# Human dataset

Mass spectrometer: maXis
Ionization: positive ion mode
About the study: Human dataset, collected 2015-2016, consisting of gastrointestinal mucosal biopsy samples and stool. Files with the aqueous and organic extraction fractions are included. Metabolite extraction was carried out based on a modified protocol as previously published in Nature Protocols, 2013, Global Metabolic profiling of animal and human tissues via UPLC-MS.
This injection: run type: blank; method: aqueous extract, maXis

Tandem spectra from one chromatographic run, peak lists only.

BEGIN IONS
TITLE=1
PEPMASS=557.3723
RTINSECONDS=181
557.373 100
555.327 11
503.256 2
466.319 1
391.144 2
390.151 2
373.176 2
354.194 1
330.944 2
317.157 2
299.020 1
236.998 3
235.127 2
133.048 2
END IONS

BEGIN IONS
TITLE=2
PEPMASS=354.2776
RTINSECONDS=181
313.289 17
312.289 100
311.262 15
307.147 12
285.222 12
233.942 12
233.174 13
158.127 16
149.113 15
139.055 12
111.052 12
109.088 20
101.027 15
86.068 14
END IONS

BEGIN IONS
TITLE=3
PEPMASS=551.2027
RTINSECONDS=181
551.198 35
549.365 82
549.311 100
548.439 50
548.407 38
548.364 69
548.318 62
465.321 29
381.109 83
355.031 41
319.161 35
309.240 30
142.147 35
133.069 45
END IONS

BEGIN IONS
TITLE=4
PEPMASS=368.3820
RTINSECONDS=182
368.381 100
366.250 4
325.291 6
324.286 12
294.243 2
287.167 2
219.183 2
214.961 2
184.024 2
172.991 3
162.979 2
135.099 5
93.059 3
62.900 2
END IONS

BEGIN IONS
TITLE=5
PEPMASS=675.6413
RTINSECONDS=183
339.329 38
338.327 100
322.303 7
321.300 38
304.292 4
303.290 22
212.190 4
184.160 4
163.140 5
156.131 4
149.125 6
135.110 7
111.111 4
END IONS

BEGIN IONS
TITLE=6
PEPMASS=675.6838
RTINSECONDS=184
339.349 21
338.346 100
322.322 6
321.318 25
303.307 13
149.133 5
135.118 6
111.118 4
END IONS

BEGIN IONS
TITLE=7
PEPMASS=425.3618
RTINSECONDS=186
425.362 100
423.275 60
386.255 25
341.201 34
197.059 27
189.007 32
181.057 28
176.984 35
174.995 35
173.010 31
170.997 46
161.136 26
158.996 33
95.088 47
END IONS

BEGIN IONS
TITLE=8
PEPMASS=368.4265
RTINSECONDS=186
368.426 100
325.329 4
324.327 11
291.099 3
278.988 3
245.045 3
237.061 3
230.998 4
229.168 3
209.180 3
191.001 3
169.040 3
150.095 3
147.116 3
END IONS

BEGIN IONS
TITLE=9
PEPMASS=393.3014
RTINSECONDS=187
393.301 100
347.189 6
331.178 6
330.183 7
329.180 14
327.164 10
313.172 7
311.171 11
309.156 9
307.140 9
281.174 12
213.040 7
158.998 8
149.026 7
END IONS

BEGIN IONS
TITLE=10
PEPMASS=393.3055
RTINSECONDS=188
393.303 100
329.184 2
328.166 1
311.174 3
307.140 1
282.180 1
281.178 6
185.015 2
173.021 1
170.997 2
170.014 1
167.039 1
150.028 3
149.026 17
END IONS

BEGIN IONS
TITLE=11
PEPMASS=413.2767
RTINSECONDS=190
413.278 100
410.478 27
307.111 11
301.148 75
200.994 12
198.020 11
194.980 41
189.022 25
176.968 20
175.010 13
171.011 15
166.985 17
164.970 12
109.101 12
END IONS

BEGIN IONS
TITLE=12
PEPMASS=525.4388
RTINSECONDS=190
525.439 100
523.374 7
510.411 8
509.415 22
508.429 35
507.428 96
440.327 9
439.327 14
393.315 4
272.140 9
271.136 25
256.937 5
149.028 4
121.017 5
END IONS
